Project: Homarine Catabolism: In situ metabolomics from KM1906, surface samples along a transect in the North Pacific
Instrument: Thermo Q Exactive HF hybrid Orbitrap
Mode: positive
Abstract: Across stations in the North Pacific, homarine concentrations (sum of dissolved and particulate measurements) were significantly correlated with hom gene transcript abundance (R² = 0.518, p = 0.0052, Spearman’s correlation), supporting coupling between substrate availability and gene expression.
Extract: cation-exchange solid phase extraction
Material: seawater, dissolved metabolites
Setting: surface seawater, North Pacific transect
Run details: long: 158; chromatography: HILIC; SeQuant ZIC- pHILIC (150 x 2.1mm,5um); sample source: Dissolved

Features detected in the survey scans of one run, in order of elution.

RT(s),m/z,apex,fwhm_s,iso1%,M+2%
1079,212.212,1.6e4,10,-,-
1079,113.096,1.5e4,13,-,-
1081,195.138,1.7e4,7,-,-
1082,261.121,1.9e4,15,-,-
1082,156.102,1.8e4,11,-,-
1084,142.948,6.6e4,23,-,-
1084,101.035,1.8e4,99,-,-
1085,93.045,1.8e4,69,-,-
1085,157.086,1.5e4,48,-,-
1086,522.873,1.6e4,15,-,-
1086,159.149,1.5e4,26,-,-
1087,124.041,1.8e4,8,-,-
1087,186.912,1.7e4,19,-,-
1088,300.928,2.0e4,81,-,-
1089,440.906,1.9e4,29,-,-
1090,469.938,3.4e4,108,37,-
1090,398.913,2.0e4,26,-,-
1090,423.869,1.7e4,7,-,-
1092,111.044,1.7e4,40,-,-
1093,164.971,1.7e4,59,-,-
1094,244.933,2.6e4,91,-,-
1096,151.097,1.8e4,46,-,-
1097,420.832,1.7e4,16,-,-
1098,96.056,5.4e4,11,-,-
1098,85.051,5.0e4,12,-,-
1098,120.056,4.8e4,14,-,-
1098,77.039,4.0e4,35,-,-
1098,137.057,4.0e4,6,-,-
1098,106.066,2.4e4,7,-,-
1098,70.041,2.2e4,22,-,-
1098,93.070,2.0e4,54,-,-
1098,464.796,2.0e4,11,-,-
1098,82.066,1.8e4,52,-,-
1098,84.081,1.7e4,18,-,-
1099,69.045,3.1e4,17,-,-
1099,123.055,3.0e4,13,-,-
1099,227.265,2.0e4,14,-,-
1099,135.067,2.0e4,19,-,-
1099,600.849,1.6e4,21,-,-
1100,386.818,7.3e4,12,-,-
1100,97.040,7.3e4,15,-,-
1100,159.022,3.3e4,10,-,-
1100,97.051,2.8e4,17,-,-
1100,442.814,2.6e4,12,-,-
1100,344.892,2.4e4,90,-,-
1100,122.060,2.3e4,32,-,-
1100,113.046,2.3e4,20,-,-
1100,387.912,2.2e4,12,-,-
1100,415.876,2.0e4,9,-,-
1100,124.041,1.9e4,25,-,-
1100,212.936,1.7e4,15,-,-
1100,101.079,1.6e4,45,-,-
1100,213.278,1.6e4,86,-,-
1100,178.123,1.6e4,21,-,-
1100,214.906,1.5e4,51,-,-
1100,399.846,1.5e4,7,-,-
1100,359.881,7.3e4,14,-,-
1100,408.800,3.4e4,12,-,-
1100,108.045,1.8e4,27,-,-
1100,72.045,1.7e4,11,-,-
1100,173.081,1.7e4,22,-,-
1102,230.140,1.9e4,102,-,-
1102,149.117,1.8e4,132,-,-
1103,233.122,1.7e4,9,-,-
1105,362.928,2.1e4,102,-,-
1105,109.076,2.0e4,78,-,-
1105,216.159,1.7e4,118,-,-
1107,209.154,1.9e4,10,-,-
1107,383.877,1.8e4,16,-,-
1108,304.899,3.4e4,190,-,-
1108,482.837,2.3e4,59,-,-
1108,108.056,1.9e4,46,-,-
1108,144.081,1.6e4,25,-,-
1108,212.165,1.6e4,23,-,-
1109,60.058,2.8e4,25,-,-
1110,382.877,5.4e4,195,-,-
1110,207.018,2.8e4,23,-,-
1110,475.893,2.3e4,28,-,-
1110,323.910,1.6e4,46,-,-
1110,130.958,1.6e4,27,-,-
1110,211.062,1.5e4,49,-,-
1111,333.056,2.0e4,57,-,-
1111,110.060,2.0e4,63,-,-
1111,477.869,1.8e4,18,-,-
1111,340.882,1.6e4,13,-,-
1111,179.064,1.6e4,43,-,-
1112,178.986,3.0e4,45,-,-
1113,381.880,1.7e4,104,-,-
1114,159.149,2.2e4,37,-,-
1114,105.070,1.7e4,43,-,-
1114,156.991,2.5e4,72,-,-
1115,213.077,1.7e4,32,-,-
1115,136.076,1.6e4,50,-,-
1117,600.849,1.8e4,24,-,-
1118,322.910,7.5e4,242,-,-
1118,140.021,2.6e4,20,-,-
1118,72.045,1.6e4,35,-,-
1119,474.894,7.0e4,186,-,-
1119,479.863,2.4e4,58,-,-
1119,198.950,1.8e4,12,-,-
